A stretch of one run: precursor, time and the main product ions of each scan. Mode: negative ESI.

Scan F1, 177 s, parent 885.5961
# top [above 50% of base peak]
883.533
# low [below 5%]
283.273, 303.222, 419.266, 421.268, 581.314, 847.369, 847.508, 849.448, 858.450, 882.476, 882.806, 883.232, 883.725, 883.854, 884.009

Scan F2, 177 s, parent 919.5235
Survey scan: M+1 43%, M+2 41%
# top [above 50% of base peak]
885.556
# mid [5-20%]
152.996, 431.211, 883.432, 916.662
# low [below 5%]
89.965, 193.971, 567.220, 733.307, 785.278, 803.995, 838.633, 838.971, 839.345, 840.013, 885.330, 886.091, 886.417

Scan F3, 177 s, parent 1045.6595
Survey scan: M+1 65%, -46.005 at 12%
# top [above 50% of base peak]
530.299, 550.266
# high [20-50%]
480.308, 500.278, 552.276
# mid [5-20%]
478.290, 502.282, 528.279, 549.367, 551.276, 919.476, 995.640
# low [below 5%]
123.953, 275.199, 491.189, 501.250, 532.022, 548.547

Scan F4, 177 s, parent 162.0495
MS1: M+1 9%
# top [above 50% of base peak]
119.035
# high [20-50%]
92.024
# mid [5-20%]
41.999, 79.958, 94.044, 120.024
# low [below 5%]
41.014, 50.005, 65.015, 67.029, 80.962, 106.979, 135.040, 144.035

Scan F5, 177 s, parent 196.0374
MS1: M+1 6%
# top [above 50% of base peak]
79.956, 106.980, 124.007
# high [20-50%]
80.966
# mid [5-20%]
152.002
# low [below 5%]
70.029, 88.040, 160.840

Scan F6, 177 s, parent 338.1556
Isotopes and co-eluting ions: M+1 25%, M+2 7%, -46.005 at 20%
# top [above 50% of base peak]
124.006
# mid [5-20%]
79.958, 294.113
# low [below 5%]
59.013, 64.975, 70.946, 80.966, 94.989, 97.038, 99.046, 106.988, 114.059, 114.903, 123.848, 126.912, 152.003, 196.022, 263.039

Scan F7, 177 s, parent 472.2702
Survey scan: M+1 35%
# top [above 50% of base peak]
275.199
# mid [5-20%]
231.211
# low [below 5%]
214.045, 253.223

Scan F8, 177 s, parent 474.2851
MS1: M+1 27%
# top [above 50% of base peak]
277.217
# mid [5-20%]
275.204
# low [below 5%]
214.045

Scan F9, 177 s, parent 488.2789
# top [above 50% of base peak]
213.183
# high [20-50%]
277.220, 438.264

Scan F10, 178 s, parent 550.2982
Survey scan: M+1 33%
# top [above 50% of base peak]
275.202, 500.278
# low [below 5%]
224.070

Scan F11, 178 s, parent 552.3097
# top [above 50% of base peak]
277.215, 500.278, 502.285
# high [20-50%]
275.199
# mid [5-20%]
224.068, 253.214, 478.290
# low [below 5%]
242.073, 276.200

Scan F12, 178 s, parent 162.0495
# top [above 50% of base peak]
119.037
# high [20-50%]
92.027
# mid [5-20%]
41.015, 42.000, 65.014, 67.031
# low [below 5%]
50.005, 94.045, 120.025, 144.034

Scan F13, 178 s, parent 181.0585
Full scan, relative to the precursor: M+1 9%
# top [above 50% of base peak]
72.994, 119.049, 134.038, 135.046
# high [20-50%]
41.999, 163.039
# mid [5-20%]
45.001, 92.028, 93.033, 106.042, 107.049
# low [below 5%]
66.008, 67.031, 74.005, 79.056, 79.957, 117.035, 133.033

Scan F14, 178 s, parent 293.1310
# top [above 50% of base peak]
80.968, 117.030, 135.044, 220.154, 221.158, 236.107
# high [20-50%]
57.035, 72.994, 79.959, 93.041, 107.049, 119.052, 124.012, 125.046, 129.095, 134.038, 211.144, 232.917

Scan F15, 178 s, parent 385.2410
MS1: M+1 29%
# top [above 50% of base peak]
45.000, 59.015, 78.919, 87.009, 99.040, 125.057, 141.087, 144.974, 155.079, 169.090, 187.020, 211.128, 213.099, 219.100, 223.089, 305.061, 313.264, 341.110

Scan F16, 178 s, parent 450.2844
# top [above 50% of base peak]
253.216
# mid [5-20%]
214.050
# low [below 5%]
78.959, 140.013, 196.040, 258.067

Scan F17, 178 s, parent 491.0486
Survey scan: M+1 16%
# top [above 50% of base peak]
253.223, 257.001
# high [20-50%]
195.983, 205.012, 213.025, 213.183, 241.016, 285.009, 299.016, 373.029, 463.032, 473.031
# mid [5-20%]
125.946, 140.974, 142.973, 163.000, 166.017, 189.020

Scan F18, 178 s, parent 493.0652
# top [above 50% of base peak]
122.977, 177.018, 195.973, 205.008, 283.261, 295.266, 296.276, 377.035, 405.031, 419.034, 433.017, 447.040, 449.056, 457.322
# high [20-50%]
163.039, 203.001, 233.014, 241.008

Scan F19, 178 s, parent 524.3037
# top [above 50% of base peak]
327.228
# high [20-50%]
196.042, 249.189, 283.238, 474.257
# mid [5-20%]
59.012, 166.014, 175.148, 214.064, 229.186, 253.223, 436.160, 443.212, 450.245, 464.294, 475.044, 488.257, 493.103

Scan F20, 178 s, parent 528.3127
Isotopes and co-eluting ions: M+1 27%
# top [above 50% of base peak]
253.219, 478.293
# mid [5-20%]
224.068, 331.265

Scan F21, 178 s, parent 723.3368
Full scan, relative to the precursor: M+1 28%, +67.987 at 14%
# top [above 50% of base peak]
253.216, 478.297
# mid [5-20%]
528.312, 705.294, 723.330
# low [below 5%]
135.868, 224.074, 242.080, 330.250, 331.267, 476.243, 476.835, 483.180, 515.218, 661.296, 669.303, 687.100, 687.266

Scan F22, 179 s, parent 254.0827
# top [above 50% of base peak]
124.006
# high [20-50%]
79.958, 152.002
# mid [5-20%]
80.965, 106.982, 119.050, 135.046, 136.011, 196.030
# low [below 5%]
72.994, 88.037, 89.025, 117.033, 125.099, 132.044, 134.035, 146.025, 149.988

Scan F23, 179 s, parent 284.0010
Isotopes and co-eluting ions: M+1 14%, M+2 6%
# top [above 50% of base peak]
160.041
# high [20-50%]
204.033
# low [below 5%]
116.049

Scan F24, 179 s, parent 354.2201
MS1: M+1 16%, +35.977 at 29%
# top [above 50% of base peak]
152.004, 160.042
# mid [5-20%]
87.972, 106.983, 116.050, 123.950, 130.090, 140.982, 142.975, 196.030, 197.127, 204.038, 223.112, 225.161, 310.217, 336.145
# low [below 5%]
70.946, 79.968

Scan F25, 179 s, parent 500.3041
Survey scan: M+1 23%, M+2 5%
# top [above 50% of base peak]
303.232
# mid [5-20%]
196.040
# low [below 5%]
259.240

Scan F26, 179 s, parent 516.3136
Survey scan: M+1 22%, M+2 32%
# top [above 50% of base peak]
241.217, 303.230, 466.297
# mid [5-20%]
224.070, 500.275
# low [below 5%]
196.036, 259.245

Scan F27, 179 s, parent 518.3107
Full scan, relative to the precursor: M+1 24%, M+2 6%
# top [above 50% of base peak]
241.217, 466.297
# mid [5-20%]
224.068, 468.296
# low [below 5%]
166.017, 242.224, 243.225

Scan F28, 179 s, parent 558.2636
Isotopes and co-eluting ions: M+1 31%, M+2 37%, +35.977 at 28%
# top [above 50% of base peak]
303.230, 500.282
# high [20-50%]
466.288, 506.313
# mid [5-20%]
152.005, 166.017, 196.040, 214.056, 224.070, 241.213, 281.245, 301.214, 415.191, 490.324, 498.266, 508.348
# low [below 5%]
96.963, 178.016

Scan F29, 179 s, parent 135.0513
# top [above 50% of base peak]
99.926
# mid [5-20%]
92.028
# low [below 5%]
66.016, 80.970, 83.930, 91.028, 97.934, 102.117, 108.021, 119.029

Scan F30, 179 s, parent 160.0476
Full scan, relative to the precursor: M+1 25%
# top [above 50% of base peak]
99.926
# high [20-50%]
92.024, 98.025, 100.922, 104.036, 116.927, 122.891, 132.043, 134.866

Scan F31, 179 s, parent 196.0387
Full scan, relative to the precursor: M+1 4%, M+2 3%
# top [above 50% of base peak]
79.958, 124.006
# high [20-50%]
106.980
# mid [5-20%]
80.966, 88.040, 152.002

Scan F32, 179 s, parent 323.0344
# top [above 50% of base peak]
96.965, 152.005, 210.989
# high [20-50%]
57.976, 59.016, 61.990, 82.966, 84.042, 88.033, 94.033, 109.032, 111.021, 113.024, 124.039, 153.999, 161.138, 168.011, 225.117

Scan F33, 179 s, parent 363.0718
# top [above 50% of base peak]
196.028
# high [20-50%]
152.002, 327.225
# mid [5-20%]
124.008, 166.017
# low [below 5%]
80.966, 82.031, 83.049, 112.078, 127.040, 130.090, 153.994, 210.026, 283.237

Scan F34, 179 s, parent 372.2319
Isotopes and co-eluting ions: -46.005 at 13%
# top [above 50% of base peak]
152.003
# high [20-50%]
122.972, 128.032, 153.010, 196.024, 197.037, 241.068, 242.071
# mid [5-20%]
58.028, 59.015, 60.018, 79.955, 129.045, 166.084, 268.985, 334.117, 336.108, 342.206

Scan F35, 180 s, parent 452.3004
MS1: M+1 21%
# top [above 50% of base peak]
227.203
# mid [5-20%]
166.015, 224.070
# low [below 5%]
152.002, 242.078

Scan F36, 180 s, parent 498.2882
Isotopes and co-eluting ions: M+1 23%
# top [above 50% of base peak]
301.219
# mid [5-20%]
196.038, 257.226
# low [below 5%]
140.012, 199.171, 203.179, 214.047

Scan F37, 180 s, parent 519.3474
# top [above 50% of base peak]
301.219
# high [20-50%]
257.226
# mid [5-20%]
196.038, 467.326, 498.265
# low [below 5%]
152.000, 203.181, 214.043, 242.211

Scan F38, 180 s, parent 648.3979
# top [above 50% of base peak]
196.026
# high [20-50%]
152.000, 181.047
# mid [5-20%]
79.958, 154.001, 157.036, 166.019, 180.015, 180.938, 393.117, 466.273, 467.339, 568.279, 574.355, 588.247, 610.179, 612.163, 648.389

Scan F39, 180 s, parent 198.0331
# top [above 50% of base peak]
162.838
# high [20-50%]
126.006, 160.838
# mid [5-20%]
59.016, 81.953, 82.961, 108.977, 119.040, 153.997, 162.038
# low [below 5%]
41.997, 49.969, 64.072, 69.040, 79.963, 99.035, 120.015, 124.001

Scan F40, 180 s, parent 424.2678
# top [above 50% of base peak]
227.198
# high [20-50%]
152.002
# mid [5-20%]
199.171
# low [below 5%]
61.991, 130.082, 214.047, 327.233, 424.265

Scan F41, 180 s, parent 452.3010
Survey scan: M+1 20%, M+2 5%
# top [above 50% of base peak]
227.200
# mid [5-20%]
224.070
# low [below 5%]
78.958

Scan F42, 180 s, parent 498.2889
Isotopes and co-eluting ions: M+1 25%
# top [above 50% of base peak]
301.217
# mid [5-20%]
196.036, 257.228
# low [below 5%]
199.167, 214.045

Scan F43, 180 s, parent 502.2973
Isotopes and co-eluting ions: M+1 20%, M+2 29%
# top [above 50% of base peak]
227.200, 452.278
# mid [5-20%]
224.068, 301.217, 305.245
# low [below 5%]
196.040, 257.226, 498.256

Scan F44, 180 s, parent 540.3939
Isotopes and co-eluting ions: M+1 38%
# top [above 50% of base peak]
452.278, 466.330
# high [20-50%]
227.200
# mid [5-20%]
241.219
# low [below 5%]
59.017, 224.064, 305.249, 337.240

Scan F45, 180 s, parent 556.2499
# top [above 50% of base peak]
301.209, 466.321, 498.265
# high [20-50%]
482.318, 490.230
# mid [5-20%]
89.026, 152.000, 196.038, 224.074, 227.196, 241.219, 255.231, 257.235, 281.254, 303.235, 409.233, 452.275, 506.325

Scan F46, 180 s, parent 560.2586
# top [above 50% of base peak]
92.925, 478.296
# mid [5-20%]
61.989, 152.005, 181.059, 196.038, 281.252, 301.217, 369.174, 486.268, 498.262, 500.256, 556.236
# low [below 5%]
140.987, 198.097, 261.183, 303.237, 412.143

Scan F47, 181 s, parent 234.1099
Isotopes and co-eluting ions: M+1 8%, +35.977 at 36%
# top [above 50% of base peak]
59.016, 100.040, 106.979, 111.013, 152.002, 162.038, 173.049
# high [20-50%]
42.003, 44.015, 92.024, 98.025, 98.983, 112.045, 119.041, 121.027, 132.051, 142.048, 191.056

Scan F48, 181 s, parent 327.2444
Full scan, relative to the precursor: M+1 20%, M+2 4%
# top [above 50% of base peak]
83.051, 130.086, 152.002
# high [20-50%]
240.127
# mid [5-20%]
42.001, 59.018, 61.989, 79.956, 81.028, 99.040, 100.039, 124.973, 127.037, 146.046, 152.140, 170.157, 213.162, 283.237

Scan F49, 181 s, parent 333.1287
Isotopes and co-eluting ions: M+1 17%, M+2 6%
# top [above 50% of base peak]
128.035
# high [20-50%]
241.066
# mid [5-20%]
42.000, 46.997, 58.028, 59.014, 61.988, 82.029, 98.030, 150.057, 193.062, 198.058, 215.087
# low [below 5%]
79.955, 84.008, 152.003, 160.062, 167.085

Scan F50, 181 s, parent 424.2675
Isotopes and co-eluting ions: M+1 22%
# top [above 50% of base peak]
227.203
# low [below 5%]
61.991, 214.047

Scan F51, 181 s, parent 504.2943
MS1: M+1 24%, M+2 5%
# top [above 50% of base peak]
227.203, 452.278
# mid [5-20%]
224.074, 229.207, 454.280
# low [below 5%]
228.208, 307.268, 504.297

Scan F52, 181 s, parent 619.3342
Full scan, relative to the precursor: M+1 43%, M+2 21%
# top [above 50% of base peak]
227.200, 452.275
# high [20-50%]
152.003

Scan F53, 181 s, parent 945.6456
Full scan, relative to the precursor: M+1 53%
# top [above 50% of base peak]
478.296
# low [below 5%]
152.002, 281.254

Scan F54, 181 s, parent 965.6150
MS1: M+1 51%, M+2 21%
# top [above 50% of base peak]
498.259
# mid [5-20%]
478.287, 945.585

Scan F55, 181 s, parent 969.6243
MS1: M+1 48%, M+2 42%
# top [above 50% of base peak]
502.263
# high [20-50%]
452.278, 498.259
# mid [5-20%]
965.576
# low [below 5%]
478.284, 919.558

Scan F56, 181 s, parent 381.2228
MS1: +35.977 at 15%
# top [above 50% of base peak]
152.991
# high [20-50%]
78.959
# mid [5-20%]
43.018, 59.018, 61.989, 62.969, 69.034, 71.012, 80.965, 83.049, 122.975, 139.989, 152.005, 155.068, 171.010, 225.171, 283.169, 345.218

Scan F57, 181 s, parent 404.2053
# top [above 50% of base peak]
74.025, 189.065, 360.157
# high [20-50%]
57.034, 61.990, 122.969, 139.982, 152.005, 153.003, 177.104, 178.083, 226.151, 261.088, 269.993, 274.161, 328.085, 341.146, 368.186

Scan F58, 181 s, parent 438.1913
# top [above 50% of base peak]
189.070, 394.145
# high [20-50%]
74.019, 116.032, 139.982, 141.054, 152.007, 154.030, 168.075, 177.100, 187.070, 213.191, 224.066, 260.069, 274.077, 337.114, 376.173, 392.863

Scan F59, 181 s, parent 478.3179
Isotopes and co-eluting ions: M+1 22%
# top [above 50% of base peak]
281.247
# mid [5-20%]
196.040

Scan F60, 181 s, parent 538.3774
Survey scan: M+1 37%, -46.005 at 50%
# top [above 50% of base peak]
464.321
# mid [5-20%]
59.015, 86.003, 140.012, 152.000, 255.226, 281.247, 335.223, 453.265, 478.293
# low [below 5%]
124.967, 141.970, 153.980, 168.040, 207.136, 237.157, 239.191, 256.233

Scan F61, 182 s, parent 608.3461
# top [above 50% of base peak]
139.986, 141.015, 464.311
# mid [5-20%]
59.016, 151.998, 291.197, 335.225, 534.356, 572.299
# low [below 5%]
80.965, 95.938, 122.981, 309.193, 407.228, 443.167, 452.281, 478.259, 488.253

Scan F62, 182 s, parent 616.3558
# top [above 50% of base peak]
542.289
# high [20-50%]
317.216
# mid [5-20%]
139.986, 141.981, 299.208, 471.205, 534.268, 556.200
# low [below 5%]
59.016, 122.972, 141.015, 151.998, 153.000, 167.104, 224.068, 253.979, 331.231, 456.216

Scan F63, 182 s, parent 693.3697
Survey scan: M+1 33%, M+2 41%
# top [above 50% of base peak]
627.336, 657.351
# mid [5-20%]
139.984, 542.289, 675.267
# low [below 5%]
61.989, 279.983, 302.156, 317.218, 580.268, 581.273, 595.323, 613.255, 616.308, 616.486, 632.146, 633.245, 639.339

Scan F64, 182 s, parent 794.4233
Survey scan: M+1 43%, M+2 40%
# top [above 50% of base peak]
758.395
# mid [5-20%]
627.318, 657.362, 684.391, 714.396, 728.406, 740.387
# low [below 5%]
139.989, 312.128, 327.172, 356.144, 478.302, 655.216, 693.250, 734.248, 756.067, 758.147, 791.936

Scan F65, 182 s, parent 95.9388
# top [above 50% of base peak]
50.002, 77.970, 79.963

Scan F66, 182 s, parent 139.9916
# top [above 50% of base peak]
95.935

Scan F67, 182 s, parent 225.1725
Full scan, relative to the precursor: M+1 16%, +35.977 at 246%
# top [above 50% of base peak]
95.936
# high [20-50%]
139.984
# mid [5-20%]
42.001, 59.017, 61.989, 83.051, 149.005, 189.040
# low [below 5%]
43.020, 58.031, 61.020, 64.023, 68.030, 76.030, 80.929, 81.033, 82.066, 119.047

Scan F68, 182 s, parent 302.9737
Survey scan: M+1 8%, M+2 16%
# top [above 50% of base peak]
139.984
# mid [5-20%]
95.935
# low [below 5%]
76.025

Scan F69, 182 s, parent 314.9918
# top [above 50% of base peak]
152.002
# high [20-50%]
139.982, 255.230
# mid [5-20%]
95.932, 122.974
# low [below 5%]
61.991, 79.958, 85.027, 93.022, 94.979, 96.944, 106.980, 110.019, 115.001, 141.983, 153.865, 176.032, 223.034

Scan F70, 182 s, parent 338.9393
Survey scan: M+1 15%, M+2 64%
# top [above 50% of base peak]
139.984
# high [20-50%]
230.927
# mid [5-20%]
59.018, 80.964, 95.932, 99.029, 108.022, 113.995, 122.978, 124.004, 151.998, 178.016, 191.015, 198.012, 198.955, 255.233, 259.046, 274.980

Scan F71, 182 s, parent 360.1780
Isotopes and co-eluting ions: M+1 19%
# top [above 50% of base peak]
59.015, 61.989, 98.022, 139.982, 226.157
# high [20-50%]
58.031, 74.025, 94.984, 112.026, 122.983, 141.983, 151.995, 169.095, 181.046, 192.036, 227.955, 274.165, 339.192

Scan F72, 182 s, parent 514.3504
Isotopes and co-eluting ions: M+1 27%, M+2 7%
# top [above 50% of base peak]
61.989
# mid [5-20%]
440.273, 464.308
# low [below 5%]
139.984, 180.013, 213.177, 255.242, 317.218, 367.192, 439.265

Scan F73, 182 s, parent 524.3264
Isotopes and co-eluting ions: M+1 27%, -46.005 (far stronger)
# top [above 50% of base peak]
225.190, 450.254
# mid [5-20%]
59.013, 122.981, 139.981, 152.996, 224.070, 242.084, 472.242
# low [below 5%]
153.987, 199.038, 302.958, 430.182, 440.249, 448.145, 452.338, 461.170, 464.305

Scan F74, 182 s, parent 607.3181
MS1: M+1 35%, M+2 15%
# top [above 50% of base peak]
139.984
# mid [5-20%]
122.971, 153.997, 225.184, 302.965, 443.942, 444.938, 450.278, 466.303, 590.177
# low [below 5%]
95.939, 141.988, 151.998, 290.183, 303.952, 547.225, 557.274, 569.234

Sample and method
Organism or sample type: Haliotis discus hannai
Instrument: ABI Sciex 5600 TripleTOF
Study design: Juvenile Pacific abalone were acclimated at 10 °C or 30 °C for 62 days, then exposed to acute 31 °C heat stress. Hepatopancreas metabolomes were compared before and after heat exposure to study metabolic adaptation to heat.
Material: hepatopancreas
Method: negative ion mode, HILIC
Treatment: 31 °C acute heat for 3 hours
Acclimation: 30 °C for 62 days
Run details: chromatography: HILIC; Acquity UPLC BEH Amide (100 x 2.1mm, 1.7µm)
Study: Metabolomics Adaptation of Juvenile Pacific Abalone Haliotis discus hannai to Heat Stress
